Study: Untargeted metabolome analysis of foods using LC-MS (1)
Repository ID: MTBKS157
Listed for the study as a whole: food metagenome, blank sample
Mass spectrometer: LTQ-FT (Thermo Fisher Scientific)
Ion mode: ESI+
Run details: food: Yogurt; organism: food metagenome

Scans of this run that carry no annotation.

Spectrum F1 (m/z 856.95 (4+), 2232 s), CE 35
peak(496.3385, 5); peak(610.4130, 11); peak(643.3937, 100); peak(692.3649, 5); peak(709.4443, 21); peak(745.6508, 3); peak(798.3384, 4); peak(815.5173, 5); peak(989.3340, 4); peak(1092.9290, 5); peak(1950.3888, 4); peak(1974.8422, 5); peak(1978.1027, 3); peak(1990.9890, 3)

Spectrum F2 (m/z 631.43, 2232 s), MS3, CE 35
peak(245.0981, 3); peak(302.0477, 5); peak(330.1923, 32); peak(369.2997, 4); peak(370.3068, 5); peak(397.4085, 4); peak(413.2090, 7); peak(431.2857, 100); peak(498.3838, 19); peak(569.2911, 4); peak(587.0956, 4); peak(595.3867, 5); peak(613.4359, 71)

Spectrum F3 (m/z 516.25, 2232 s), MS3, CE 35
peak(284.1869, 3); peak(316.1408, 3); peak(397.0769, 6); peak(403.2896, 3); peak(470.2087, 4); peak(480.2327, 41); peak(488.3736, 9); peak(498.2685, 100)

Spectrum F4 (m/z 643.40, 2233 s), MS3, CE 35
peak(284.0756, 19); peak(365.0768, 8); peak(369.2500, 14); peak(397.2906, 53); peak(450.3163, 5); peak(468.3781, 21); peak(478.2927, 21); peak(496.2929, 100); peak(625.3998, 10)

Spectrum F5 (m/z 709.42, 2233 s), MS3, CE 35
peak(397.5215, 4); peak(426.1707, 4); peak(478.3333, 8); peak(496.3799, 11); peak(547.5150, 7); peak(561.3426, 5); peak(565.4139, 4); peak(575.1689, 9); peak(593.3998, 16); peak(610.4584, 12); peak(674.3094, 18); peak(681.5046, 14); peak(691.2578, 11); peak(692.4095, 100)

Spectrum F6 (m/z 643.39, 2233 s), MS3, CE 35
peak(284.2156, 19); peak(365.2408, 6); peak(369.2924, 17); peak(397.2887, 53); peak(450.3076, 4); peak(468.3117, 21); peak(478.3283, 20); peak(496.2648, 100); peak(625.4557, 12)

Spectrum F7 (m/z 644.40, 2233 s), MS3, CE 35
peak(284.1022, 25); peak(285.2050, 13); peak(366.2996, 14); peak(369.1638, 6); peak(370.2872, 19); peak(397.2036, 31); peak(398.2424, 54); peak(468.1883, 7); peak(469.4742, 23); peak(478.5392, 7); peak(479.4199, 21); peak(496.3712, 42); peak(497.2954, 100); peak(626.3511, 12)

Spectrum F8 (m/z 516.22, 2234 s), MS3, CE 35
peak(316.1355, 5); peak(397.0986, 5); peak(480.3104, 29); peak(488.3539, 4); peak(498.2856, 100)

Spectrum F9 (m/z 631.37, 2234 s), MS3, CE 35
peak(245.0981, 5); peak(302.1953, 7); peak(330.1922, 35); peak(346.2549, 7); peak(369.2672, 6); peak(396.0665, 4); peak(397.1497, 7); peak(413.1025, 10); peak(431.2725, 100); peak(498.3455, 17); peak(569.4157, 5); peak(578.3229, 8); peak(595.4416, 11); peak(613.3654, 72)

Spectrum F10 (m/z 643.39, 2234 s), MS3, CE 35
peak(284.2087, 20); peak(365.0843, 11); peak(369.3180, 13); peak(397.2525, 52); peak(450.3123, 4); peak(468.3845, 19); peak(478.2640, 24); peak(496.2979, 100); peak(625.4313, 12)

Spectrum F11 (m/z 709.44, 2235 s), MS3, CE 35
peak(397.1391, 6); peak(478.4308, 5); peak(480.1348, 6); peak(496.3884, 13); peak(538.3227, 5); peak(575.2836, 21); peak(593.5031, 11); peak(596.5084, 5); peak(610.4149, 9); peak(664.5119, 6); peak(674.3607, 13); peak(681.4374, 19); peak(691.5949, 13); peak(692.2954, 100)

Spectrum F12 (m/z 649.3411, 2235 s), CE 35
peak(284.1598, 15); peak(302.2271, 10); peak(348.2453, 8); peak(369.0475, 6); peak(397.1320, 57); peak(415.1306, 40); peak(431.2841, 10); peak(449.2253, 19); peak(480.2001, 42); peak(488.2932, 7); peak(498.2075, 87); peak(516.2617, 100); peak(613.3303, 7); peak(631.3169, 100)

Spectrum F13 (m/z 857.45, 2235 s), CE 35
peak(496.3108, 4); peak(593.3311, 3); peak(610.3228, 10); peak(611.4481, 4); peak(643.3661, 100); peak(644.4013, 26); peak(692.3265, 7); peak(709.4308, 19); peak(710.3940, 5); peak(745.8702, 4); peak(798.4871, 5); peak(815.5206, 5)

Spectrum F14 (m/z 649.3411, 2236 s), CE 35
peak(284.1374, 20); peak(397.2084, 67); peak(398.2708, 31); peak(415.1458, 45); peak(416.1433, 22); peak(449.1831, 14); peak(480.2205, 34); peak(481.3074, 29); peak(498.2778, 83); peak(499.2772, 52); peak(516.2720, 100); peak(517.2985, 55); peak(631.3318, 93); peak(632.4061, 85)

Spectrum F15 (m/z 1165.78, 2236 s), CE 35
peak(745.6859, 4); peak(797.9984, 5); peak(860.5146, 13); peak(942.6079, 7); peak(979.1425, 20); peak(1015.3679, 6); peak(1019.6899, 20); peak(1052.0449, 9); peak(1092.5339, 100); peak(1093.6003, 3); peak(1094.6162, 3); peak(1095.6216, 3); peak(1149.4183, 4)

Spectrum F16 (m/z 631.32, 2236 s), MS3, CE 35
peak(217.1391, 4); peak(245.1956, 4); peak(330.1201, 32); peak(369.4327, 4); peak(397.1072, 5); peak(413.3087, 4); peak(431.3585, 100); peak(498.4091, 19); peak(516.3268, 3); peak(569.3937, 6); peak(578.2924, 8); peak(595.3865, 9); peak(613.3129, 48)

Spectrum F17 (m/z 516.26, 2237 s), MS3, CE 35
peak(302.1284, 3); peak(316.1704, 5); peak(470.2579, 4); peak(480.1873, 24); peak(488.3170, 7); peak(498.2402, 100)

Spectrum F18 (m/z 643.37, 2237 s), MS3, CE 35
peak(284.1638, 16); peak(365.1948, 9); peak(369.2562, 12); peak(397.2126, 57); peak(450.3066, 4); peak(468.3387, 23); peak(478.3588, 26); peak(496.2842, 100); peak(625.4958, 14)

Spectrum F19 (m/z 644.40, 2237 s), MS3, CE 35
peak(284.2367, 17); peak(285.2007, 14); peak(369.3286, 8); peak(370.2274, 7); peak(397.3312, 21); peak(398.2905, 36); peak(451.3769, 5); peak(468.5079, 8); peak(469.3676, 20); peak(478.1276, 5); peak(479.2982, 25); peak(496.3218, 40); peak(497.3087, 100); peak(626.4296, 13)

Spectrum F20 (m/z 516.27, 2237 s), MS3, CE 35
peak(284.4185, 3); peak(316.3312, 3); peak(397.4554, 6); peak(463.2097, 5); peak(480.3045, 24); peak(488.3977, 5); peak(498.3873, 100)

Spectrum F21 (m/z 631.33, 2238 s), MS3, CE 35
peak(217.0055, 6); peak(245.1432, 6); peak(330.1599, 42); peak(346.1343, 5); peak(369.2508, 9); peak(370.2421, 5); peak(397.4049, 8); peak(431.3264, 100); peak(498.3701, 26); peak(516.3309, 11); peak(587.3406, 7); peak(595.4653, 12); peak(596.4739, 5); peak(613.4230, 82)

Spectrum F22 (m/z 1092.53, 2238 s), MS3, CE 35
peak(798.0398, 36); peak(879.1472, 30); peak(974.3671, 100); peak(979.2847, 22); peak(984.5146, 33); peak(1019.4813, 47); peak(1021.5917, 93)

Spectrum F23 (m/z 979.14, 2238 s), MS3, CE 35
peak(668.4573, 81); peak(917.8962, 100)

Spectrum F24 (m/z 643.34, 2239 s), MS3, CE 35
peak(284.1862, 22); peak(365.2100, 8); peak(369.2191, 16); peak(397.2157, 59); peak(450.4072, 3); peak(468.3780, 25); peak(478.3463, 22); peak(496.3051, 100); peak(625.4232, 12)

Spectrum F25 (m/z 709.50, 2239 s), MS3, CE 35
peak(397.2975, 8); peak(468.3571, 8); peak(496.2772, 8); peak(561.2108, 4); peak(575.4312, 9); peak(578.2447, 5); peak(579.3312, 4); peak(593.3571, 11); peak(610.3422, 12); peak(664.2848, 6); peak(674.4094, 15); peak(681.4811, 19); peak(691.3741, 23); peak(692.4667, 100)

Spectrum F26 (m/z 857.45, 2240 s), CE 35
peak(496.2806, 3); peak(593.3353, 4); peak(610.4374, 11); peak(611.3918, 3); peak(643.4106, 100); peak(644.4522, 29); peak(692.3231, 6); peak(709.4123, 19); peak(710.4724, 4); peak(769.4424, 4); peak(798.2954, 5); peak(811.0695, 4); peak(815.5512, 8); peak(817.4778, 3)

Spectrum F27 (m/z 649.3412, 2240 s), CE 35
peak(284.0884, 15); peak(302.0936, 7); peak(348.1943, 5); peak(369.1426, 6); peak(397.1532, 52); peak(415.2208, 35); peak(431.3973, 8); peak(449.1582, 16); peak(462.2233, 6); peak(480.3244, 34); peak(488.4113, 7); peak(498.2774, 83); peak(516.2351, 100); peak(631.3723, 84)

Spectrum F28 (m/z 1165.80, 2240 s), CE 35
peak(657.2279, 8); peak(745.7374, 6); peak(769.1594, 9); peak(798.1636, 10); peak(860.2654, 5); peak(942.5099, 7); peak(979.2554, 19); peak(1019.7469, 17); peak(1047.2292, 5); peak(1052.0815, 15); peak(1055.7683, 9); peak(1092.5278, 100); peak(1093.2444, 7); peak(1093.9949, 6)

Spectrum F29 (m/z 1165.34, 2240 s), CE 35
peak(797.7745, 14); peak(798.5907, 11); peak(860.7223, 10); peak(1019.6785, 11); peak(1040.4963, 11); peak(1078.7491, 15); peak(1092.2485, 100); peak(1093.2047, 11); peak(1096.4858, 10); peak(1110.1406, 18); peak(1120.3413, 13); peak(1123.8853, 14); peak(1124.6597, 10); peak(1132.1906, 32)

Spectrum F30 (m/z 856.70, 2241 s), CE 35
peak(496.2990, 5); peak(610.3797, 10); peak(643.3798, 100); peak(692.4891, 7); peak(709.5083, 20)

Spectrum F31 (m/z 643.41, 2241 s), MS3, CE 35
peak(284.1792, 15); peak(320.1898, 4); peak(365.2048, 9); peak(369.3334, 14); peak(379.1830, 4); peak(397.2822, 60); peak(450.4156, 7); peak(468.3844, 19); peak(478.3357, 30); peak(496.3445, 100); peak(625.4302, 9)

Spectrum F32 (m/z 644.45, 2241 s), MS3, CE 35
peak(284.0621, 20); peak(285.1875, 15); peak(366.2693, 11); peak(369.6786, 9); peak(370.3839, 8); peak(397.1849, 26); peak(398.1993, 48); peak(468.4331, 7); peak(469.3403, 14); peak(479.3963, 25); peak(496.7212, 49); peak(497.4608, 100); peak(598.1606, 5); peak(626.5906, 13)

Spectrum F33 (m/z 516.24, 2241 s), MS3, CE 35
peak(215.1666, 3); peak(396.9860, 3); peak(403.2149, 3); peak(480.2997, 47); peak(488.4810, 6); peak(498.2863, 100)

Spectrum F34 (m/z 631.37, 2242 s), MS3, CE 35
peak(245.0571, 11); peak(295.9514, 6); peak(330.2212, 90); peak(344.5463, 8); peak(346.3728, 22); peak(369.2849, 10); peak(413.2448, 8); peak(431.3054, 100); peak(480.3282, 15); peak(498.2506, 39); peak(500.3019, 6); peak(528.0187, 11); peak(586.3937, 12); peak(613.4868, 88)

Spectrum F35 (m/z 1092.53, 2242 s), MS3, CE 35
peak(752.8116, 13); peak(798.4905, 76); peak(955.4426, 65); peak(978.9601, 82); peak(1019.5876, 100); peak(1073.6365, 17)

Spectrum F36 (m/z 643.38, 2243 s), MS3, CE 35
peak(284.1582, 15); peak(365.1373, 7); peak(369.2866, 15); peak(397.2339, 50); peak(450.2177, 8); peak(468.4291, 18); peak(478.3630, 28); peak(496.3259, 100); peak(625.4070, 12)

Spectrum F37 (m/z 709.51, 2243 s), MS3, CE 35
peak(378.9462, 9); peak(478.7373, 7); peak(480.0020, 9); peak(496.3366, 14); peak(575.2395, 7); peak(578.5326, 9); peak(593.6661, 11); peak(610.4798, 12); peak(646.3098, 6); peak(664.5901, 12); peak(674.1352, 16); peak(681.3656, 10); peak(691.2592, 13); peak(692.4598, 100)

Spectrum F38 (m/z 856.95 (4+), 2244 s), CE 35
peak(496.4521, 6); peak(610.4075, 12); peak(643.3829, 100); peak(692.4938, 4); peak(709.3949, 20); peak(745.7178, 5); peak(769.3383, 4); peak(798.3316, 6); peak(815.3879, 6); peak(989.1564, 13); peak(1092.8627, 9); peak(1921.7281, 8); peak(1973.4841, 4); peak(1981.6082, 9)

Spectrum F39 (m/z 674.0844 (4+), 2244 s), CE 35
peak(606.6784, 20); peak(621.1063, 6); peak(625.3387, 7); peak(639.2447, 23); peak(639.9547, 14); peak(645.5197, 16); peak(649.9730, 100); peak(790.8433, 7); peak(909.3294, 6); peak(1988.9646, 10); peak(1990.2946, 7); peak(1991.1864, 21); peak(1992.4255, 7); peak(1993.1674, 29)

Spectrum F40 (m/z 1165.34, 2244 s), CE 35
peak(763.5148, 14); peak(798.0010, 22); peak(979.0583, 53); peak(982.7761, 11); peak(1049.4015, 23); peak(1050.6826, 15); peak(1060.5337, 16); peak(1078.7970, 18); peak(1087.4824, 20); peak(1091.5952, 22); peak(1092.2036, 100); peak(1093.5718, 27); peak(1134.3267, 30); peak(1153.5413, 24)

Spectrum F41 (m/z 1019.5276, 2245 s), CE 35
peak(569.3157, 5); peak(587.3220, 4); peak(622.3407, 4); peak(658.3517, 4); peak(723.4584, 13); peak(741.3829, 11); peak(759.4012, 10); peak(765.4692, 6); peak(818.3422, 10); peak(836.3531, 57); peak(853.8118, 9); peak(854.4718, 100); peak(872.4708, 42); peak(1001.5289, 15)

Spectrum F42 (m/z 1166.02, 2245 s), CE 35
peak(745.5325, 3); peak(769.1163, 4); peak(798.1978, 11); peak(860.3955, 13); peak(942.4418, 4); peak(979.4158, 18); peak(983.1620, 4); peak(1015.2961, 7); peak(1019.7687, 14); peak(1052.1149, 7); peak(1092.5713, 100); peak(1093.4852, 4); peak(1117.9062, 3)

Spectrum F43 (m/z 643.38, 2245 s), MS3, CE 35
peak(284.1496, 19); peak(320.1572, 3); peak(365.1981, 8); peak(369.2632, 15); peak(397.2608, 42); peak(468.2971, 17); peak(478.3159, 22); peak(496.3942, 100); peak(625.4384, 8)

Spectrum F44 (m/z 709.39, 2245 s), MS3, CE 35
peak(426.3743, 5); peak(450.5864, 5); peak(496.5593, 17); peak(551.3951, 4); peak(561.0033, 4); peak(593.3720, 17); peak(594.2413, 6); peak(610.3069, 5); peak(646.2911, 7); peak(664.5779, 5); peak(674.3928, 17); peak(681.5601, 27); peak(691.3925, 13); peak(692.4022, 100)

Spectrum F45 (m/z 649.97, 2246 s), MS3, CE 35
peak(489.5421, 6); peak(536.2152, 13); peak(562.5665, 6); peak(591.7978, 7); peak(596.4089, 18); peak(600.7919, 26); peak(606.7334, 100); peak(607.6202, 9); peak(620.8320, 19); peak(625.1013, 77); peak(626.1830, 10); peak(633.7977, 9); peak(639.5192, 44); peak(641.1234, 8)

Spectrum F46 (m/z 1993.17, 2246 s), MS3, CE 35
peak(1905.3147, 13); peak(1921.0669, 43); peak(1931.1375, 14); peak(1931.9319, 39); peak(1932.7393, 16); peak(1963.8428, 20); peak(1966.4866, 65); peak(1970.1138, 12); peak(1972.0837, 12); peak(1974.6941, 12); peak(1979.5283, 37); peak(1984.3303, 66); peak(1988.7573, 20); peak(1991.4783, 100)

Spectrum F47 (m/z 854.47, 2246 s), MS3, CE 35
peak(550.9625, 5); peak(622.0274, 6); peak(638.2852, 6); peak(658.4370, 5); peak(664.5551, 11); peak(666.2974, 6); peak(682.4893, 6); peak(684.4556, 6); peak(755.5379, 9); peak(765.3552, 23); peak(800.2595, 8); peak(809.2855, 9); peak(818.4013, 28); peak(836.4683, 100)

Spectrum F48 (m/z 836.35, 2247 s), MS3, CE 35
peak(537.5231, 18); peak(567.2879, 10); peak(620.5229, 7); peak(648.0924, 15); peak(666.3315, 20); peak(682.2939, 6); peak(689.3179, 6); peak(707.3076, 30); peak(719.5361, 8); peak(737.2818, 7); peak(765.6319, 23); peak(791.3384, 9); peak(818.3827, 100); peak(819.2170, 12)

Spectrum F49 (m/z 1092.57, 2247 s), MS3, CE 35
peak(507.0139, 13); peak(902.0253, 32); peak(942.5548, 54); peak(958.3593, 78); peak(978.9867, 100); peak(1052.0537, 81); peak(1053.5898, 14)

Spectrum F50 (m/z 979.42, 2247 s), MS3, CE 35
peak(363.0968, 17); peak(887.1893, 55); peak(892.8524, 9); peak(911.7889, 28); peak(938.3498, 100)

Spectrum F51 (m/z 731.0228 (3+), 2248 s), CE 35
peak(580.1248, 26); peak(678.1837, 43); peak(682.7975, 25); peak(708.3692, 42); peak(719.4927, 30); peak(864.7776, 44); peak(915.7267, 30); peak(979.6091, 67); peak(980.2263, 100); peak(1014.3110, 27); peak(1015.0481, 20); peak(1023.4150, 81); peak(1024.1394, 23); peak(1799.4257, 29)

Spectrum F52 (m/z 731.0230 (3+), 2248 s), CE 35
peak(579.9037, 15); peak(677.9709, 21); peak(682.5844, 13); peak(708.3157, 30); peak(719.4344, 25); peak(864.7797, 34); peak(915.0368, 17); peak(979.8632, 100); peak(1014.2858, 23); peak(1023.3022, 77); peak(1920.2887, 12); peak(1960.8650, 57); peak(1966.0345, 16); peak(1993.4363, 22)

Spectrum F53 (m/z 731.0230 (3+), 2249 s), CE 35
peak(678.2366, 28); peak(682.6847, 18); peak(708.4216, 32); peak(719.4957, 25); peak(864.8179, 28); peak(915.3502, 24); peak(979.8411, 100); peak(980.7568, 43); peak(1014.3159, 26); peak(1023.3843, 72); peak(1024.3158, 26); peak(1956.6666, 21); peak(1962.4327, 26); peak(1987.6569, 17)

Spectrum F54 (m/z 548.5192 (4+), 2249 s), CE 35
peak(495.5391, 41); peak(539.8773, 40); peak(647.6296, 45); peak(653.6088, 70); peak(676.6188, 45); peak(682.6904, 100); peak(742.6713, 38); peak(1937.2374, 13); peak(1956.6478, 14); peak(1968.9191, 76); peak(1984.5818, 16); peak(1987.9323, 18); peak(1990.5261, 70); peak(1991.5348, 10)

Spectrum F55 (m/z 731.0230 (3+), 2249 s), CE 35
peak(498.4236, 20); peak(580.1390, 26); peak(678.2477, 25); peak(708.4168, 26); peak(711.7693, 17); peak(719.4114, 28); peak(770.3934, 17); peak(864.7682, 35); peak(915.4034, 28); peak(979.9084, 100); peak(980.9180, 48); peak(1014.3989, 23); peak(1023.4307, 70); peak(1024.2823, 35)

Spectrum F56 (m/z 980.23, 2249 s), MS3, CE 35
peak(770.5594, 32); peak(848.9581, 24); peak(857.9572, 68); peak(897.0838, 21); peak(911.0754, 23); peak(915.8543, 34); peak(941.9451, 45); peak(947.7241, 19); peak(959.0356, 19); peak(962.3067, 100); peak(965.5917, 40); peak(966.2250, 38); peak(970.5281, 59); peak(971.1513, 23)

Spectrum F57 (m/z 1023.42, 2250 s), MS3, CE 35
peak(769.9681, 30); peak(827.1313, 38); peak(851.7739, 100); peak(861.2455, 29); peak(900.7651, 71); peak(902.3485, 34); peak(945.6504, 35); peak(980.0677, 33); peak(996.3265, 48); peak(1001.2274, 45); peak(1005.5764, 94); peak(1006.4077, 38); peak(1009.5803, 47); peak(1014.3187, 87)

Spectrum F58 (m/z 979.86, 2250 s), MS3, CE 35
peak(695.1215, 41); peak(770.3998, 84); peak(782.8851, 50); peak(808.0185, 48); peak(816.9680, 39); peak(840.9754, 40); peak(848.7276, 67); peak(857.5175, 40); peak(906.0369, 39); peak(914.5698, 52); peak(931.2972, 38); peak(962.0560, 69); peak(965.9426, 100); peak(970.7458, 62)

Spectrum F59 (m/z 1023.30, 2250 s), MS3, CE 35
peak(585.5001, 27); peak(752.5521, 30); peak(770.5156, 29); peak(797.0557, 24); peak(821.4241, 26); peak(851.5448, 100); peak(861.0015, 97); peak(893.0956, 25); peak(900.9877, 40); peak(958.5552, 26); peak(992.1925, 44); peak(1005.1171, 74); peak(1005.8064, 50); peak(1009.5974, 36)

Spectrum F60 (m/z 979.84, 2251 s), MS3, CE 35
peak(686.6241, 18); peak(714.3399, 30); peak(735.9246, 26); peak(770.3937, 48); peak(794.4590, 21); peak(817.1559, 33); peak(848.8463, 44); peak(872.8077, 23); peak(906.5106, 26); peak(910.9950, 28); peak(922.0567, 19); peak(962.0195, 100); peak(965.8071, 28); peak(970.9895, 30)

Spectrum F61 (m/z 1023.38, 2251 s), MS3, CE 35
peak(508.2150, 22); peak(615.3411, 16); peak(770.4380, 24); peak(827.0710, 51); peak(851.6512, 21); peak(860.6984, 35); peak(901.6622, 22); peak(910.9949, 14); peak(916.3650, 22); peak(942.3027, 54); peak(960.5022, 17); peak(1005.4282, 100); peak(1009.2428, 31); peak(1014.2585, 41)

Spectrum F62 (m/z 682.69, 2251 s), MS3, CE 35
peak(385.9445, 41); peak(475.5540, 42); peak(498.4860, 54); peak(544.4437, 43); peak(562.3024, 63); peak(579.9825, 67); peak(607.6208, 40); peak(610.3609, 72); peak(628.1929, 88); peak(647.7866, 45); peak(664.4414, 42); peak(667.5114, 95); peak(670.9183, 73); peak(673.1163, 100)

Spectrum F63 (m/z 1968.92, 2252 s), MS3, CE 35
peak(1877.1152, 59); peak(1878.2026, 11); peak(1881.2756, 11); peak(1905.6768, 20); peak(1933.1230, 41); peak(1943.4241, 26); peak(1946.1650, 47); peak(1947.9153, 43); peak(1950.6948, 52); peak(1955.0696, 44); peak(1956.8936, 15); peak(1958.0830, 25); peak(1965.6169, 56); peak(1966.6819, 100)

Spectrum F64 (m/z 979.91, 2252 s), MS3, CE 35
peak(714.0944, 30); peak(728.3550, 26); peak(808.2667, 68); peak(817.0541, 38); peak(840.8793, 28); peak(849.9044, 26); peak(857.9678, 34); peak(858.6136, 29); peak(872.8265, 32); peak(915.0053, 74); peak(915.7202, 39); peak(961.5999, 100); peak(962.2610, 96); peak(970.8765, 57)

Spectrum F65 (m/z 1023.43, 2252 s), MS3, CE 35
peak(851.5358, 84); peak(861.0270, 73); peak(874.1323, 43); peak(891.9180, 44); peak(901.9839, 61); peak(916.5076, 100); peak(932.9265, 42); peak(946.0612, 59); peak(974.7518, 42); peak(979.9187, 52); peak(992.3130, 84); peak(1002.1254, 65); peak(1005.4113, 88); peak(1014.1735, 47)

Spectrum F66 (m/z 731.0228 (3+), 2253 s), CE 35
peak(580.1411, 18); peak(678.2299, 24); peak(708.3802, 31); peak(719.4822, 20); peak(742.6879, 15); peak(864.8295, 29); peak(915.6519, 17); peak(979.8621, 100); peak(980.6448, 16); peak(1014.4502, 23); peak(1023.0480, 36); peak(1023.7851, 58); peak(1972.9523, 19); peak(1997.7908, 32)

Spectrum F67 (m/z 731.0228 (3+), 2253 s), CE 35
peak(580.0829, 20); peak(647.5862, 10); peak(678.1658, 22); peak(682.6208, 16); peak(708.3914, 25); peak(711.6293, 18); peak(719.3760, 16); peak(864.7528, 27); peak(915.0806, 13); peak(979.8000, 100); peak(1014.3649, 24); peak(1023.3378, 57); peak(1994.4401, 18); peak(1996.6868, 17)

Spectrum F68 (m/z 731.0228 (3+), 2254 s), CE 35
peak(580.0770, 17); peak(678.1511, 31); peak(708.4335, 32); peak(711.6574, 17); peak(719.4168, 20); peak(864.8627, 25); peak(915.3525, 24); peak(979.8033, 100); peak(980.7101, 24); peak(1014.3204, 24); peak(1023.4343, 69); peak(1955.0992, 20); peak(1993.8690, 30); peak(1996.0226, 40)

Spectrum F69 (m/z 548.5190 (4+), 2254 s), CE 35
peak(345.7249, 9); peak(495.5146, 32); peak(539.8793, 31); peak(647.5925, 36); peak(653.6536, 58); peak(676.7111, 24); peak(682.6807, 100); peak(742.3859, 19); peak(743.0954, 17); peak(1932.9042, 27); peak(1952.7917, 25); peak(1987.4392, 8); peak(1995.5443, 18); peak(1999.8920, 11)

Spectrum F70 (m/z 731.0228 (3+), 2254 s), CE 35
peak(682.8185, 23); peak(708.4011, 27); peak(711.7391, 17); peak(742.8287, 19); peak(864.7703, 28); peak(979.9150, 100); peak(980.8076, 37); peak(1014.3818, 24); peak(1023.3420, 49); peak(1024.2753, 30); peak(1966.3160, 26); peak(1972.7252, 25); peak(1974.3431, 17); peak(1988.7865, 26)

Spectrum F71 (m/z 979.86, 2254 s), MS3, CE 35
peak(727.0074, 40); peak(742.2556, 63); peak(770.3837, 54); peak(782.7302, 61); peak(817.3433, 100); peak(835.2048, 45); peak(857.5457, 73); peak(858.1868, 91); peak(899.4074, 40); peak(927.5894, 57); peak(956.7224, 44); peak(961.5571, 59); peak(962.3772, 65); peak(970.5181, 49)

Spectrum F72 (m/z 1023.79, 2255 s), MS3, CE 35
peak(714.3224, 17); peak(770.2549, 44); peak(851.8590, 26); peak(860.7415, 36); peak(892.5129, 18); peak(900.8722, 25); peak(902.1205, 22); peak(916.1450, 21); peak(932.5881, 44); peak(954.9102, 33); peak(959.1958, 21); peak(985.2578, 27); peak(1005.6067, 100); peak(1009.2413, 16)

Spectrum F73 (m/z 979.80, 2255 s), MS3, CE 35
peak(770.3755, 74); peak(792.7463, 52); peak(807.9594, 84); peak(817.0815, 40); peak(848.5958, 53); peak(857.2831, 91); peak(857.9979, 79); peak(863.5307, 44); peak(902.6945, 43); peak(911.1126, 45); peak(949.1092, 52); peak(961.8969, 100); peak(965.6868, 71); peak(970.6052, 42)

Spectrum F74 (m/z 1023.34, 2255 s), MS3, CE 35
peak(568.7454, 41); peak(770.5398, 44); peak(851.9781, 90); peak(875.5289, 33); peak(891.8536, 54); peak(901.2441, 37); peak(915.9323, 96); peak(954.9186, 39); peak(957.8164, 53); peak(1005.0594, 100); peak(1006.0002, 52); peak(1009.3943, 43); peak(1014.1667, 32); peak(1014.9252, 32)

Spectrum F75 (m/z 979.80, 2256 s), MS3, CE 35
peak(715.3793, 29); peak(792.4288, 29); peak(817.0748, 56); peak(848.6899, 57); peak(849.7155, 27); peak(857.5363, 59); peak(858.2755, 37); peak(872.7049, 36); peak(910.8158, 24); peak(915.1382, 34); peak(932.9036, 30); peak(948.8256, 24); peak(961.7495, 100); peak(965.7852, 39)

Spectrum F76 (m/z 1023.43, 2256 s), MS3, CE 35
peak(562.2521, 39); peak(643.0190, 34); peak(825.6882, 44); peak(826.9995, 45); peak(834.6235, 38); peak(836.3362, 29); peak(851.5863, 41); peak(852.2559, 82); peak(860.3469, 29); peak(892.9181, 32); peak(958.2445, 53); peak(1005.0647, 96); peak(1005.7634, 100); peak(1014.2456, 36)

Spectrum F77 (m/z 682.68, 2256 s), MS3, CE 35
peak(519.2535, 25); peak(567.5181, 26); peak(579.9470, 31); peak(589.6749, 29); peak(595.5485, 25); peak(601.1279, 44); peak(610.8691, 38); peak(638.6002, 52); peak(643.6303, 22); peak(647.7015, 54); peak(667.7985, 77); peak(669.2756, 32); peak(670.8644, 100); peak(673.2283, 30)

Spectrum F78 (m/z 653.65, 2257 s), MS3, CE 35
peak(385.8270, 9); peak(567.4454, 17); peak(568.2250, 12); peak(580.2654, 12); peak(598.2762, 20); peak(599.5330, 10); peak(604.4993, 100); peak(614.7352, 9); peak(621.6229, 17); peak(630.4849, 9); peak(632.3669, 15); peak(638.7636, 18); peak(641.6487, 57); peak(644.4409, 44)

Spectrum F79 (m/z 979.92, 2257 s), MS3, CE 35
peak(615.6923, 58); peak(770.4409, 63); peak(782.9141, 71); peak(807.9041, 79); peak(840.8781, 70); peak(844.2426, 70); peak(848.7015, 96); peak(865.6651, 57); peak(931.6454, 59); peak(948.2137, 48); peak(957.2114, 47); peak(961.7276, 61); peak(966.2825, 58); peak(970.9128, 100)

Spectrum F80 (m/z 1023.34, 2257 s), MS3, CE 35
peak(707.2374, 18); peak(738.9244, 28); peak(770.5204, 33); peak(846.5048, 26); peak(882.9099, 25); peak(892.5226, 29); peak(893.2407, 15); peak(901.4690, 20); peak(948.5353, 17); peak(955.3405, 19); peak(958.0886, 22); peak(1001.2839, 19); peak(1005.3129, 100); peak(1005.9740, 33)

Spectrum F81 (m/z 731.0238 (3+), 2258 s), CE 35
peak(580.1137, 23); peak(708.4126, 32); peak(719.4398, 29); peak(864.4976, 27); peak(865.2137, 24); peak(915.3657, 41); peak(979.5740, 53); peak(980.2014, 98); peak(1014.3828, 33); peak(1023.3064, 91); peak(1024.1051, 29); peak(1978.4010, 42); peak(1984.5417, 100); peak(1992.6570, 32)

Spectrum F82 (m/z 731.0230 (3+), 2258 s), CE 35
peak(579.9205, 11); peak(677.9761, 21); peak(682.5392, 10); peak(708.3795, 21); peak(711.3508, 11); peak(719.3793, 21); peak(864.7720, 37); peak(915.3270, 25); peak(979.7744, 100); peak(1014.3599, 23); peak(1023.3315, 59); peak(1918.4657, 16); peak(1974.4495, 13); peak(1999.8754, 56)

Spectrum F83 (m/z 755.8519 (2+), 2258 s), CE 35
peak(310.1406, 17); peak(591.3819, 22); peak(674.1876, 34); peak(682.9288, 79); peak(738.1353, 24); peak(920.4562, 24); peak(924.5798, 62); peak(1038.5483, 35); peak(1104.5217, 27); peak(1201.6226, 100); peak(1202.7410, 17); peak(1267.5360, 30); peak(1364.6871, 95); peak(1365.6727, 25)

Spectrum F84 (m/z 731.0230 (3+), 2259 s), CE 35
peak(498.4974, 20); peak(678.8738, 23); peak(682.6254, 28); peak(708.3832, 30); peak(719.4352, 22); peak(865.2720, 24); peak(915.3361, 23); peak(979.5659, 52); peak(980.3027, 100); peak(1014.4172, 21); peak(1023.0284, 35); peak(1023.8757, 61); peak(1948.0682, 18); peak(1969.2463, 34)

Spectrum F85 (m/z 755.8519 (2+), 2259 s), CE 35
peak(310.2461, 31); peak(591.3851, 40); peak(674.5650, 39); peak(683.1144, 90); peak(738.1610, 30); peak(739.0276, 29); peak(747.2509, 29); peak(924.5022, 69); peak(1038.5559, 36); peak(1104.5496, 33); peak(1201.6245, 100); peak(1202.7227, 52); peak(1364.6698, 99); peak(1365.7050, 75)

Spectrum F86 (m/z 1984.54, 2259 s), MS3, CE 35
peak(1766.7395, 31); peak(1857.5959, 30); peak(1923.4688, 42); peak(1926.0569, 80); peak(1926.8591, 29); peak(1936.1526, 25); peak(1942.9741, 26); peak(1948.7961, 33); peak(1964.0991, 66); peak(1966.2727, 27); peak(1971.6750, 55); peak(1975.5500, 40); peak(1976.4353, 100); peak(1979.0293, 28)

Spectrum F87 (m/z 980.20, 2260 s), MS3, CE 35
peak(702.0550, 27); peak(727.3576, 34); peak(770.9810, 32); peak(808.0933, 68); peak(848.8068, 35); peak(872.9920, 27); peak(898.1244, 40); peak(911.3356, 78); peak(956.8345, 48); peak(957.6895, 32); peak(961.7270, 100); peak(962.7959, 32); peak(970.5190, 57); peak(971.2337, 37)

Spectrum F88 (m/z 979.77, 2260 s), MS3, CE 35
peak(371.2795, 29); peak(714.6030, 44); peak(770.6302, 30); peak(808.2863, 49); peak(816.9671, 63); peak(849.3289, 41); peak(857.8209, 100); peak(906.7620, 63); peak(910.9787, 96); peak(956.7159, 74); peak(961.4969, 99); peak(962.3216, 59); peak(965.9859, 41); peak(970.8721, 68)

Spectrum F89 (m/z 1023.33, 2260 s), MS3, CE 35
peak(614.9915, 20); peak(714.5645, 23); peak(743.1160, 21); peak(835.0406, 27); peak(846.9548, 21); peak(867.0374, 17); peak(892.2301, 21); peak(901.6274, 23); peak(958.8530, 30); peak(970.5571, 15); peak(987.5278, 15); peak(997.0532, 51); peak(1005.3710, 100); peak(1009.7207, 21)

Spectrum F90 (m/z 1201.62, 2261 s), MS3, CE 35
peak(1038.3864, 6); peak(1157.6094, 4); peak(1173.5474, 100); peak(1174.1841, 9)

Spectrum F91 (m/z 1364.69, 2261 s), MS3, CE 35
peak(1201.6765, 18); peak(1336.7231, 100); peak(1346.7157, 4)
